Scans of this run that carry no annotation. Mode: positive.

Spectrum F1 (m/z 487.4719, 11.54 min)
470.5429 ... 8
443.9931 ... 11
395.7210 ... 41
395.1644 ... 100
373.1379 ... 8
355.3158 ... 8
344.9622 ... 10
301.1794 ... 10
279.1743 ... 14
232.0973 ... 34

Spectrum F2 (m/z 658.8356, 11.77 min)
643.4020 ... 3
642.3042 ... 17
641.3631 ... 100
598.4322 ... 4
553.2267 ... 4
459.2344 ... 18
353.2131 ... 3
315.2335 ... 6
271.1808 ... 5
267.1529 ... 4

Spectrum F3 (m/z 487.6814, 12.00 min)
470.1915 ... 80
469.2869 ... 100
468.2025 ... 46
447.2359 ... 74
443.3088 ... 38
377.3965 ... 60
359.1479 ... 51
319.2404 ... 72
305.1545 ... 61
303.0847 ... 63

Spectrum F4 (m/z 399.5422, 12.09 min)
381.3117 ... 100
379.2846 ... 93
377.2451 ... 37
313.1378 ... 21
312.3021 ... 26
309.1680 ... 23
284.3062 ... 45
266.1155 ... 17
254.1793 ... 22
239.1606 ... 22

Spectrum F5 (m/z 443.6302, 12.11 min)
427.3920 ... 69
426.2247 ... 82
425.2799 ... 100
424.3255 ... 95
423.2414 ... 97
407.2059 ... 47
397.2000 ... 35
341.3819 ... 46
319.1988 ... 45
266.1471 ... 40

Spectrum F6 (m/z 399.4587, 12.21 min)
390.6642 ... 23
381.3974 ... 100
380.4484 ... 32
380.2399 ... 41
364.2338 ... 23
356.9929 ... 21
336.0943 ... 23
273.9786 ... 22
271.2655 ... 25
257.1675 ... 21

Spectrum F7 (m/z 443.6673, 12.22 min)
427.2034 ... 68
425.2995 ... 100
424.3322 ... 51
423.3923 ... 22
409.1591 ... 29
407.3184 ... 24
385.2650 ... 44
310.1193 ... 66
301.0505 ... 25
285.3019 ... 21

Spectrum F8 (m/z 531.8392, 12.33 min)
522.2484 ... 67
495.3870 ... 93
417.7204 ... 23
417.1830 ... 31
411.1130 ... 100
398.1399 ... 24
397.1691 ... 49
307.1216 ... 60
243.0611 ... 42
235.0839 ... 45

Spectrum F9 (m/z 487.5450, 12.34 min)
478.6593 ... 43
478.2755 ... 100
471.3130 ... 20
470.3988 ... 47
468.2412 ... 39
445.0306 ... 26
373.6723 ... 19
373.1582 ... 65
359.2040 ... 20
219.0855 ... 26

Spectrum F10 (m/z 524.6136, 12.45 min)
479.2034 ... 8
387.1609 ... 5
360.7299 ... 9
360.1678 ... 35
359.7059 ... 31
359.1895 ... 100
357.7328 ... 7
331.2047 ... 11
314.2807 ... 16
313.2839 ... 83

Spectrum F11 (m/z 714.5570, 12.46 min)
697.4337 ... 38
696.7061 ... 8
696.3505 ... 100
695.8643 ... 5
695.5475 ... 7
641.4117 ... 22
640.3517 ... 67
589.2103 ... 4
334.1649 ... 5
311.1104 ... 5

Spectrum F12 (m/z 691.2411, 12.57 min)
671.4564 ... 38
670.4036 ... 34
577.2699 ... 50
564.2413 ... 23
563.2838 ... 100
549.4520 ... 22
481.2697 ... 39
463.2760 ... 30
421.3000 ... 52
350.1393 ... 59

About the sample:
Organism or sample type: Fungi
Acquired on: amaZon X
Study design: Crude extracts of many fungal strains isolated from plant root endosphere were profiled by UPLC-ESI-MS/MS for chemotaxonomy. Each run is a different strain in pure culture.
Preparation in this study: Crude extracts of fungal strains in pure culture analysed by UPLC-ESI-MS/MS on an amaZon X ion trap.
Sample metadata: setting: root endosphere isolate; material: crude extract of pure fungal culture; method: UPLC-ESI-MS/MS, amaZon X
Project: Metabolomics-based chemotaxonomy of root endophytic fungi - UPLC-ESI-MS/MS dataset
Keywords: Endophytes, Fungi
